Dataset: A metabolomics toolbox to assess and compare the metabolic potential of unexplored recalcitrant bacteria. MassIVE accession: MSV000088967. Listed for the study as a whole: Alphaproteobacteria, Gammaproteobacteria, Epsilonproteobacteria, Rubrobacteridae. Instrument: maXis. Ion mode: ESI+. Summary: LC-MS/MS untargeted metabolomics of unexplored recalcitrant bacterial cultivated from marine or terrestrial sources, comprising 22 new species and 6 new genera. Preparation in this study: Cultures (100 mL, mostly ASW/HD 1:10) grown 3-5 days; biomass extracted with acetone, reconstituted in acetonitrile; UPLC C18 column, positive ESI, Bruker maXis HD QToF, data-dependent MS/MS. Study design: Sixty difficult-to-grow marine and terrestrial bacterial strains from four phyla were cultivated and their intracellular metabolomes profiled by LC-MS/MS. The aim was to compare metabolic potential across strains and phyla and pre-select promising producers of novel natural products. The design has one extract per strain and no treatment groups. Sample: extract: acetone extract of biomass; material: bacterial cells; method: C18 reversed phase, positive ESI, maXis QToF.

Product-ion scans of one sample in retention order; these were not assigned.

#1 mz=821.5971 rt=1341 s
{"data": [[821.598, 100], [767.628, 3], [751.587, 2], [716.453, 3], [248.067, 2]]}

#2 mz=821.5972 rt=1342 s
{"data": [[821.597, 100], [767.626, 3], [751.586, 2], [716.451, 2]]}

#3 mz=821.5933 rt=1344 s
{"data": [[821.596, 100], [767.628, 6], [751.587, 3], [716.451, 6], [166.976, 3]]}

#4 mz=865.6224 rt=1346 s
{"data": [[865.623, 100]]}

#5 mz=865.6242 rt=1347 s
{"data": [[865.624, 100]]}

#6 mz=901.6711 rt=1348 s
{"data": [[901.670, 100]]}

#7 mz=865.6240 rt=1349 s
{"data": [[865.624, 100], [116.071, 1]]}

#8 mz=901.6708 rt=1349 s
{"data": [[901.669, 100]]}

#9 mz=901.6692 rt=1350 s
{"data": [[901.668, 100]]}

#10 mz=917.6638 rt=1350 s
{"data": [[917.665, 100], [915.643, 6], [900.658, 13], [899.655, 20], [716.452, 18], [423.215, 12], [342.141, 14], [341.137, 69], [315.120, 7], [166.976, 13]]}

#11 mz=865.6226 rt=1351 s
{"data": [[865.623, 100], [116.070, 3]]}

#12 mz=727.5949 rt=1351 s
{"data": [[727.596, 100], [709.590, 2], [614.519, 3], [613.516, 7], [138.072, 2], [137.069, 24]]}

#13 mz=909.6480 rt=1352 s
{"data": [[909.649, 100]]}

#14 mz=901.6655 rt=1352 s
{"data": [[901.668, 100]]}

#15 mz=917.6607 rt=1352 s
{"data": [[917.663, 100], [915.650, 6], [900.658, 16], [899.654, 25], [716.453, 23], [423.215, 11], [342.140, 14], [341.137, 79], [315.121, 10], [166.976, 10]]}

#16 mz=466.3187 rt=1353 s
{"data": [[466.319, 100], [464.309, 3]]}

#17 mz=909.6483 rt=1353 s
{"data": [[909.649, 100]]}

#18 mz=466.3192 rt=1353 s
{"data": [[466.319, 100]]}

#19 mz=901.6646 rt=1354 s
{"data": [[901.668, 100]]}

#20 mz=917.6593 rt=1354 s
{"data": [[917.665, 100], [901.663, 9], [900.659, 18], [899.653, 22], [716.452, 25], [423.214, 13], [342.140, 11], [341.137, 70], [315.121, 11], [166.976, 10]]}

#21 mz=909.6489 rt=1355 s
{"data": [[909.649, 100], [197.082, 1]]}

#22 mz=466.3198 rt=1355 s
{"data": [[466.320, 100], [464.306, 2]]}

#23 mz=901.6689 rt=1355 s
{"data": [[901.668, 100]]}

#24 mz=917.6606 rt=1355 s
{"data": [[917.663, 100], [900.655, 17], [899.654, 30], [717.456, 7], [716.451, 24], [423.214, 14], [342.139, 12], [341.137, 74], [315.121, 10], [166.975, 10]]}

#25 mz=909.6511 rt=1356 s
{"data": [[909.650, 100]]}

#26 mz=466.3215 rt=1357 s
{"data": [[466.821, 52], [466.320, 100]]}

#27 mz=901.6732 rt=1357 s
{"data": [[901.669, 100]]}

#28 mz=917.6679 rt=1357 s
{"data": [[917.662, 100], [901.659, 5], [900.655, 18], [899.652, 23], [716.451, 20], [423.214, 10], [342.141, 16], [341.137, 66], [315.122, 9], [166.975, 9]]}

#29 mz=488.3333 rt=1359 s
{"data": [[488.365, 4], [488.333, 100], [487.361, 15]]}

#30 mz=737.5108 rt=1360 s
{"data": [[737.509, 100]]}

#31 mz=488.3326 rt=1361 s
{"data": [[488.333, 100], [487.362, 7]]}

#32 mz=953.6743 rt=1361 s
{"data": [[953.675, 100], [750.582, 4], [749.581, 8], [467.323, 3]]}

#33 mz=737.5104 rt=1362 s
{"data": [[737.510, 100]]}

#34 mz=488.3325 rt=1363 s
{"data": [[488.332, 100], [487.362, 6]]}

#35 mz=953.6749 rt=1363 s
{"data": [[953.675, 100], [951.662, 2], [750.580, 2], [749.579, 5], [467.323, 2]]}

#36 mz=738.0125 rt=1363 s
{"data": [[738.012, 91], [737.510, 100]]}

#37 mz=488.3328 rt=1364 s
{"data": [[488.332, 100], [487.361, 6]]}

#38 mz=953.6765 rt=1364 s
{"data": [[953.676, 100], [750.581, 4], [749.578, 10], [467.324, 6]]}

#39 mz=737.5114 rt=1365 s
{"data": [[737.511, 100]]}

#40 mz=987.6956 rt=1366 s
{"data": [[987.697, 100], [716.450, 13], [166.976, 12]]}

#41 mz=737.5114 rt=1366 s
{"data": [[737.511, 100]]}

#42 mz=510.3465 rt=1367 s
{"data": [[510.346, 100]]}

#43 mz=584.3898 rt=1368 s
{"data": [[584.390, 100]]}

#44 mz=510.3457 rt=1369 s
{"data": [[510.346, 100]]}

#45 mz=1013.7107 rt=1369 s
{"data": [[1013.712, 100]]}

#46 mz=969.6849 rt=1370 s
{"data": [[969.685, 100]]}

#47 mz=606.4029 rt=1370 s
{"data": [[606.403, 100], [265.962, 2]]}

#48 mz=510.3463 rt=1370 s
{"data": [[510.346, 100]]}

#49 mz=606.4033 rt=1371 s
{"data": [[606.403, 100], [265.963, 2]]}

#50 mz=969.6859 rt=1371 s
{"data": [[969.685, 100]]}

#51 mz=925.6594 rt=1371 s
{"data": [[925.659, 100], [749.579, 2]]}

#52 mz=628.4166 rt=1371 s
{"data": [[628.760, 3], [628.416, 100]]}

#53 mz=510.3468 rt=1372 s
{"data": [[510.346, 100], [508.333, 1]]}

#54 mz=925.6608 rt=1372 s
{"data": [[925.662, 100], [749.577, 2]]}

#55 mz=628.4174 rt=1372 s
{"data": [[628.763, 3], [628.418, 100]]}

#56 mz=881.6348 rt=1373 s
{"data": [[881.634, 100], [749.581, 13]]}

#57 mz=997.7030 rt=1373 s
{"data": [[997.703, 100]]}

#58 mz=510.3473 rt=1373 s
{"data": [[510.347, 100], [166.090, 1]]}

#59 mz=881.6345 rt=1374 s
{"data": [[881.635, 100], [749.579, 8], [467.323, 2]]}

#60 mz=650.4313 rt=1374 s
{"data": [[650.430, 100], [649.451, 2]]}

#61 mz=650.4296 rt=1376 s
{"data": [[650.430, 100], [649.449, 5]]}

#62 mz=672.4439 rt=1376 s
{"data": [[672.443, 100]]}

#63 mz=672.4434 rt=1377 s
{"data": [[672.443, 100]]}

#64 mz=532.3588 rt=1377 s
{"data": [[532.359, 100], [531.388, 20]]}

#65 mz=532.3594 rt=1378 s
{"data": [[532.359, 100], [531.388, 13]]}

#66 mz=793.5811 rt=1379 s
{"data": [[793.582, 100], [733.640, 12], [732.632, 5]]}

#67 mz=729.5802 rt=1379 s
{"data": [[729.583, 36], [727.597, 100], [694.956, 4], [694.459, 3], [614.519, 5], [613.517, 9], [317.210, 5], [137.069, 31]]}

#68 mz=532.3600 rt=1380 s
{"data": [[532.359, 100], [531.389, 6]]}

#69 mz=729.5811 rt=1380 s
{"data": [[729.582, 35], [727.598, 100], [694.959, 3], [694.456, 4], [614.519, 3], [613.516, 8], [445.340, 3], [317.209, 5], [137.069, 27]]}

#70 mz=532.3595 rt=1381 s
{"data": [[532.359, 100], [531.387, 2]]}

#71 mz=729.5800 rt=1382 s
{"data": [[729.583, 33], [727.596, 100], [694.955, 2], [614.523, 4], [613.517, 7], [445.340, 2], [317.208, 4], [137.069, 25]]}

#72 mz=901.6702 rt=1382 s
{"data": [[901.669, 100]]}

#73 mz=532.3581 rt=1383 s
{"data": [[532.359, 100], [89.060, 1]]}

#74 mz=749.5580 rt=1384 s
{"data": [[747.612, 100], [716.973, 18], [716.466, 18], [468.327, 20], [467.323, 39], [177.061, 32]]}

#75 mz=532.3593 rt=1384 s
{"data": [[532.359, 100], [166.091, 1]]}

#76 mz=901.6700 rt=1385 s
{"data": [[901.670, 100]]}

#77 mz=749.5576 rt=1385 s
{"data": [[747.613, 100], [716.468, 12], [468.326, 13], [467.323, 28], [177.062, 15]]}

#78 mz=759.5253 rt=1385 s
{"data": [[759.524, 100], [690.434, 7], [166.975, 6]]}

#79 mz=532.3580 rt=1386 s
{"data": [[532.359, 100], [531.387, 2]]}

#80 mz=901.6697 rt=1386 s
{"data": [[901.670, 100]]}

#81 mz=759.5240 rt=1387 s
{"data": [[759.524, 100], [757.560, 4], [691.440, 6], [690.438, 8], [166.976, 8]]}

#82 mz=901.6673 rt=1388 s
{"data": [[901.669, 100]]}

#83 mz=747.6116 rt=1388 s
{"data": [[747.612, 100], [467.324, 17], [177.061, 9]]}

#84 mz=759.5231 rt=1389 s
{"data": [[759.523, 100], [757.555, 6], [691.440, 4], [690.435, 10], [166.975, 5]]}

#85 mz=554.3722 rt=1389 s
{"data": [[554.372, 100], [552.360, 6], [485.395, 6]]}

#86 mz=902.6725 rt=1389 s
{"data": [[902.673, 70], [901.669, 100]]}

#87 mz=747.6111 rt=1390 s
{"data": [[747.612, 100], [467.323, 15], [177.062, 11], [62.982, 9]]}

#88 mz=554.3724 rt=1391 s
{"data": [[554.371, 100]]}

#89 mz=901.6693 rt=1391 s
{"data": [[901.669, 100]]}

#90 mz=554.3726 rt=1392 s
{"data": [[554.373, 100], [552.361, 1]]}

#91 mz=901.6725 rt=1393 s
{"data": [[901.669, 100]]}

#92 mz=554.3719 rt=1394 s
{"data": [[554.372, 100]]}

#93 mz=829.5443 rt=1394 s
{"data": [[829.545, 100], [523.326, 3], [165.129, 2], [97.028, 1], [85.028, 2], [69.034, 2]]}

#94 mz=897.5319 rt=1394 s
{"data": [[831.551, 13], [830.548, 50], [829.544, 100]]}

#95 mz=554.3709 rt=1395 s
{"data": [[554.372, 100]]}

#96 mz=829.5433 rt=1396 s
{"data": [[829.544, 100], [524.328, 1], [523.325, 3], [165.127, 2], [97.029, 1], [95.085, 1], [81.033, 1]]}

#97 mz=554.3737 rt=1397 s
{"data": [[554.372, 100]]}

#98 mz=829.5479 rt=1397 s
{"data": [[829.544, 100], [523.325, 4], [165.128, 2]]}

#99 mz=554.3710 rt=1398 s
{"data": [[554.372, 100]]}

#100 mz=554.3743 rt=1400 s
{"data": [[554.372, 100], [552.361, 1]]}
